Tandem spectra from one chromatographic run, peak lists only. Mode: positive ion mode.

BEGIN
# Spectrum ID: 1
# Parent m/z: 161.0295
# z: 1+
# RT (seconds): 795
|MZ|Relative|
|:---|:---|
|68.982|15|
|86.993|16|
|88.021|16|
|95.009|17|
|96.938|119|
|97.004|38|
|102.948|20|
|113.019|144|
|114.948|72|
|115.014|1000|
|119.016|53|
|119.950|20|
|127.034|435|
|128.964|17|
|129.030|979|
|132.958|106|
|133.025|164|
|137.030|18|
|146.973|108|
|147.015|80|
|147.041|122|
|159.011|28|
END

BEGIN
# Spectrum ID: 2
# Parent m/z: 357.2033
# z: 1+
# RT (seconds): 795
|MZ|Relative|
|:---|:---|
|90.050|23|
|90.976|118|
|91.056|25|
|220.935|77|
|288.921|51|
|297.036|26|
|311.889|46|
|329.901|106|
|339.188|64|
|355.196|23|
|357.207|1000|
END

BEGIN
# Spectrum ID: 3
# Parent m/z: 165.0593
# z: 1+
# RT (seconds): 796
|MZ|Relative|
|:---|:---|
|70.980|47|
|84.960|1000|
|87.994|33|
|88.990|35|
|91.939|58|
|102.009|52|
|102.970|140|
|104.948|248|
|104.963|40|
|105.965|45|
|106.964|243|
|116.986|76|
|119.019|48|
|120.020|280|
|120.981|66|
|121.016|139|
|122.958|41|
|134.036|35|
|134.997|72|
|138.031|61|
|139.026|32|
|152.969|62|
END

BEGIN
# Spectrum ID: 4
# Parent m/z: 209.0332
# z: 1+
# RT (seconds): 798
|MZ|Relative|
|:---|:---|
|84.960|1000|
|98.987|49|
|100.958|35|
|101.986|15|
|102.970|117|
|116.985|19|
|120.981|23|
|131.001|14|
|134.997|16|
|144.947|12|
|144.989|101|
|149.012|18|
|162.958|25|
|162.995|210|
|177.007|50|
|181.005|23|
|193.122|13|
|194.129|10|
END

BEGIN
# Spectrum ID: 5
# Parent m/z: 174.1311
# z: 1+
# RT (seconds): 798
|MZ|Relative|
|:---|:---|
|84.944|28|
|88.021|19|
|98.960|285|
|114.964|43|
|116.967|32|
|117.966|29|
|118.067|67|
|118.963|23|
|130.982|26|
|131.982|43|
|132.081|107|
|132.979|28|
|142.949|58|
|145.998|30|
|146.995|20|
|157.998|26|
|159.015|56|
|159.103|31|
|160.014|451|
|160.962|85|
|161.010|231|
|174.129|1000|
END

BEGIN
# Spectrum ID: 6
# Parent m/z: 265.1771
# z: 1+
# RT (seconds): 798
|MZ|Relative|
|:---|:---|
|57.070|16|
|60.081|32|
|84.960|82|
|109.102|19|
|158.929|21|
|190.986|24|
|202.984|83|
|204.929|23|
|214.921|18|
|218.948|57|
|219.028|42|
|220.996|134|
|232.925|82|
|232.994|25|
|233.155|38|
|236.957|68|
|237.910|50|
|247.170|17|
|250.944|27|
|251.008|61|
|251.925|21|
|265.179|1000|
END

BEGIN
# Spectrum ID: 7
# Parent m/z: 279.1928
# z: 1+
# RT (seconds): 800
|MZ|Relative|
|:---|:---|
|60.081|29|
|80.947|78|
|84.960|234|
|95.086|26|
|149.024|120|
|158.927|247|
|176.938|126|
|186.923|139|
|194.947|34|
|201.045|30|
|204.933|159|
|214.917|186|
|217.927|30|
|219.054|43|
|222.943|57|
|232.927|1000|
|233.926|42|
|246.943|141|
|250.938|509|
|264.950|53|
|265.937|31|
|279.192|840|
END

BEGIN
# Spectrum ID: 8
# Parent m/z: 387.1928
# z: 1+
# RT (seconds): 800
|MZ|Relative|
|:---|:---|
|57.070|43|
|71.049|50|
|83.049|91|
|101.060|49|
|147.117|13|
|175.015|547|
|181.026|13|
|227.047|32|
|231.078|86|
|275.067|114|
|289.051|11|
|331.130|1000|
|332.133|51|
|345.115|43|
|363.120|26|
|373.112|15|
|387.192|241|
END

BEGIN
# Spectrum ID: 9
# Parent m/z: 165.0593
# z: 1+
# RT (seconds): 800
|MZ|Relative|
|:---|:---|
|70.980|56|
|84.960|1000|
|87.993|40|
|88.991|40|
|91.939|66|
|102.009|57|
|102.970|137|
|104.948|270|
|104.963|46|
|105.965|48|
|106.964|276|
|111.080|68|
|116.986|75|
|119.019|56|
|120.020|321|
|120.981|64|
|121.016|156|
|122.958|44|
|134.036|46|
|134.996|71|
|138.031|74|
|152.969|64|
END

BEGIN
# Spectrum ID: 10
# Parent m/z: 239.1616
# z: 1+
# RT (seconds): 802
|MZ|Relative|
|:---|:---|
|84.960|102|
|90.948|21|
|90.976|99|
|95.086|38|
|109.102|35|
|123.081|27|
|137.097|26|
|181.920|37|
|193.123|31|
|207.104|34|
|210.958|39|
|211.049|30|
|218.775|30|
|218.819|31|
|221.119|50|
|224.969|92|
|225.047|85|
|239.165|1000|
END

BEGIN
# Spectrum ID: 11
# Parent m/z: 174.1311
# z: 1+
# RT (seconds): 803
|MZ|Relative|
|:---|:---|
|84.944|26|
|96.964|17|
|98.959|269|
|114.964|43|
|116.967|29|
|117.966|36|
|118.067|71|
|118.964|21|
|130.982|30|
|131.982|47|
|132.081|112|
|132.979|28|
|142.949|47|
|145.088|18|
|145.998|33|
|157.998|26|
|159.015|46|
|159.104|28|
|160.014|432|
|160.961|77|
|161.010|191|
|174.129|1000|
END

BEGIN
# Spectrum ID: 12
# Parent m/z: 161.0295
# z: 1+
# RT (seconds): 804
|MZ|Relative|
|:---|:---|
|68.982|16|
|95.009|24|
|96.937|146|
|97.004|46|
|102.948|15|
|105.003|13|
|113.019|134|
|114.948|76|
|115.014|1000|
|119.016|43|
|119.950|15|
|127.034|435|
|128.963|13|
|129.030|958|
|132.959|89|
|133.025|148|
|133.063|14|
|137.030|19|
|146.973|95|
|147.016|69|
|147.041|101|
|159.013|22|
END

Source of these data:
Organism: Mus musculus
Instrument: Q Exactive HF
Study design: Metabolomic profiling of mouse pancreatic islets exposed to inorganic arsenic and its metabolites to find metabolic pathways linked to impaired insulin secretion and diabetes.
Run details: material: pancreatic islets
Dataset: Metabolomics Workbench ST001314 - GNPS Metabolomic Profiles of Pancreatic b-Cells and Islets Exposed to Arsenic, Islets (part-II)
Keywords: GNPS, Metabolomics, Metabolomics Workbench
